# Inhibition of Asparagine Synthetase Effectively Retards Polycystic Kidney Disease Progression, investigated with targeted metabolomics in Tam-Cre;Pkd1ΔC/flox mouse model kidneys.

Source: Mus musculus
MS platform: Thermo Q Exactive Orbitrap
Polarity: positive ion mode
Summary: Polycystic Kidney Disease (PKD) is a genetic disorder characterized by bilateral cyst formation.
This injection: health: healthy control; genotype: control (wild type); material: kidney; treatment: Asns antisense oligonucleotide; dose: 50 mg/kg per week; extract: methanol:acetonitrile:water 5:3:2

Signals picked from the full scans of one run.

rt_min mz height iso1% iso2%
1.81 204.069 3.7e5 - -
1.81 534.312 3.5e5 - -
1.81 339.155 3.1e5 - -
1.81 285.076 3.0e5 - -
1.81 303.101 3.0e5 - -
1.81 218.139 2.7e5 - -
1.81 127.112 2.5e5 - -
1.81 197.117 2.5e5 - -
1.81 315.228 2.4e5 - -
1.81 333.154 2.4e5 - -
1.81 369.166 2.3e5 - -
1.81 137.096 2.0e5 - -
1.81 264.090 2.0e5 - -
1.81 361.222 1.9e5 - -
1.81 135.055 1.9e5 - -
1.81 153.091 1.5e5 - -
1.81 359.170 1.4e5 - -
1.81 276.090 1.3e5 - -
1.81 591.359 1.7e6 28 -
1.81 359.713 1.5e6 25 -
1.81 222.076 1.5e6 - -
1.81 147.044 1.4e6 - -
1.81 635.385 1.2e6 - -
1.81 326.709 1.2e6 - -
1.81 76.039 1.1e6 - -
1.81 232.118 1.0e6 - -
1.81 657.367 9.7e5 - -
1.81 337.700 8.7e5 - -
1.81 270.170 7.2e5 - -
1.81 329.187 7.0e5 - -
1.81 296.183 6.3e5 - -
1.81 373.149 6.3e5 - -
1.81 416.264 6.2e5 - -
1.81 701.393 5.9e5 - -
1.81 265.118 4.8e5 - -
1.81 316.212 4.7e5 - -
1.81 254.102 3.9e5 - -
1.81 303.155 3.6e5 - -
1.81 139.112 3.3e5 - -
1.81 335.222 3.0e5 - -
1.81 304.212 2.8e5 - -
1.81 403.196 2.6e5 - -
1.81 345.155 2.6e5 - -
1.81 307.174 2.1e5 - -
1.81 170.081 1.8e5 - -
1.81 142.086 1.6e5 - -
1.81 399.165 1.3e5 - -
1.81 113.017 1.2e5 - -
1.82 740.464 2.0e6 34 -
1.82 260.186 1.8e6 - -
1.82 243.134 1.4e6 - -
1.82 403.739 1.3e6 - -
1.82 381.726 1.3e6 - -
1.82 784.490 1.1e6 - -
1.82 275.106 9.9e5 - -
1.82 351.200 9.1e5 - -
1.82 245.150 8.7e5 - -
1.82 162.055 7.8e5 - -
1.82 373.213 7.5e5 - -
1.82 679.411 7.4e5 - -
1.82 238.107 5.0e5 - -
1.82 240.123 5.0e5 - -
1.82 211.133 4.9e5 - -
1.82 193.122 4.5e5 - -
1.82 256.118 4.4e5 - -
1.82 250.111 4.2e5 - -
1.82 294.145 4.1e5 - -
1.82 372.238 4.0e5 - -
1.82 342.202 3.7e5 - -
1.82 365.232 2.8e5 - -
1.82 243.123 2.7e5 - -
1.82 228.123 2.7e5 - -
1.82 239.149 2.2e5 - -
1.82 229.143 2.1e5 - -
1.82 288.127 1.8e5 - -
1.82 198.112 1.6e5 - -
1.82 130.050 1.5e5 - -
1.82 244.118 1.4e5 - -
1.82 158.096 1.2e5 - -
1.82 445.288 1.9e6 37 -
1.82 467.301 1.6e6 48 -
1.82 433.113 1.0e6 25 -
1.82 447.766 9.8e5 81 -
1.82 425.753 9.4e5 - -
1.82 395.226 8.2e5 - -
1.82 417.239 8.0e5 - -
1.82 265.143 7.1e5 - -
1.82 469.779 7.1e5 - -
1.82 439.252 6.9e5 - -
1.82 177.055 6.4e5 - -
1.82 828.517 5.9e5 - -
1.82 255.159 4.0e5 - -
1.82 253.143 3.6e5 - -
1.82 267.123 3.1e5 - -
1.82 340.965 2.9e5 - -
1.82 171.138 2.9e5 - -
1.82 271.154 2.7e5 - -
1.82 251.128 2.2e5 - -
1.82 74.096 1.3e5 - -
1.83 913.463 1.7e6 - -
1.83 511.327 1.7e6 55 -
1.83 435.129 1.6e6 20 -
1.83 489.314 1.5e6 54 -
1.83 913.213 1.4e6 85 -
1.83 220.137 1.3e6 - -
1.83 341.973 1.1e6 - -
1.83 265.097 9.6e5 - -
1.83 912.962 8.5e5 - -
1.83 913.965 8.0e5 - -
1.83 491.792 7.1e5 - -
1.83 260.149 6.3e5 - -
1.83 264.054 6.0e5 - -
1.83 257.081 5.4e5 - -
1.83 382.999 4.7e5 - -
1.83 277.118 4.7e5 - -
1.83 269.009 4.4e5 - -
1.83 169.122 4.2e5 - -
1.83 218.102 4.0e5 - -
1.83 207.102 3.5e5 - -
1.83 323.109 3.2e5 - -
1.83 185.117 3.1e5 - -
1.83 183.102 3.1e5 - -
1.83 292.121 2.8e5 - -
1.83 247.087 2.7e5 - -
1.83 133.052 2.2e5 - -
1.83 331.190 2.0e5 - -
1.83 555.354 1.9e6 52 -
1.83 105.034 1.9e6 - -
1.83 590.867 1.8e6 63 -
1.83 533.341 1.7e6 61 -
1.83 612.880 1.6e6 58 -
1.83 252.087 1.6e6 - -
1.83 582.354 1.6e6 60 -
1.83 295.078 1.5e6 - -
1.83 604.367 1.3e6 67 -
1.83 634.893 1.3e6 64 -
1.83 557.831 1.0e6 - -
1.83 601.858 9.9e5 - -
1.83 513.805 8.7e5 - -
1.83 407.137 8.7e5 - -
1.83 170.118 8.5e5 - -
1.83 579.845 8.1e5 30 -
1.83 259.097 7.3e5 - -
1.83 417.922 6.9e5 - -
1.83 475.247 6.1e5 - -
1.83 195.102 5.3e5 - -
1.83 149.023 5.1e5 - -
1.83 272.132 4.1e5 - -
1.83 188.128 4.0e5 - -
1.83 258.134 3.7e5 - -
1.83 463.087 3.5e5 - -
1.83 262.111 3.0e5 - -
1.83 173.133 2.8e5 - -
1.83 235.133 2.7e5 - -
1.84 687.433 2.0e6 64 -
1.84 176.038 2.0e6 - -
1.84 665.420 1.8e6 69 -
1.84 491.299 1.7e6 59 -
1.84 476.624 1.5e6 - -
1.84 709.446 1.5e6 45 -
1.84 496.975 1.4e6 63 -
1.84 461.948 1.3e6 63 -
1.84 626.380 1.2e6 58 -
1.84 467.624 1.2e6 - -
1.84 731.459 1.1e6 90 -
1.84 174.022 1.1e6 - -
1.84 482.299 1.1e6 95 -
1.84 753.472 1.1e6 59 -
1.84 452.948 1.1e6 - -
1.84 447.273 1.0e6 75 -
1.84 432.597 1.0e6 58 -
1.84 224.041 9.8e5 - -
1.84 656.906 9.8e5 - -
1.84 623.871 9.6e5 - -
1.84 648.393 9.0e5 66 -
1.84 775.485 8.9e5 70 -
1.84 113.096 8.2e5 - -
1.84 473.299 8.1e5 - -
1.84 532.001 8.0e5 62 -
1.84 478.975 7.6e5 - -
1.84 689.910 7.2e5 - -
1.84 502.985 7.1e5 - -
1.84 464.299 7.0e5 - -
1.84 438.273 6.9e5 - -
1.84 443.949 6.9e5 - -
1.84 667.897 6.9e5 - -
1.84 678.919 6.7e5 - -
1.84 700.933 6.6e5 - -
1.84 646.386 6.6e5 - -
1.84 488.309 6.4e5 - -
1.84 670.406 6.1e5 - -
1.84 167.107 5.9e5 - -
1.84 223.097 4.7e5 - -
1.84 99.014 4.7e5 - -
1.84 692.419 4.3e5 - -
1.84 196.097 4.2e5 - -
1.84 712.425 4.1e5 - -
1.84 214.107 4.1e5 - -
1.84 134.027 4.1e5 - -
1.84 363.238 3.9e5 - -
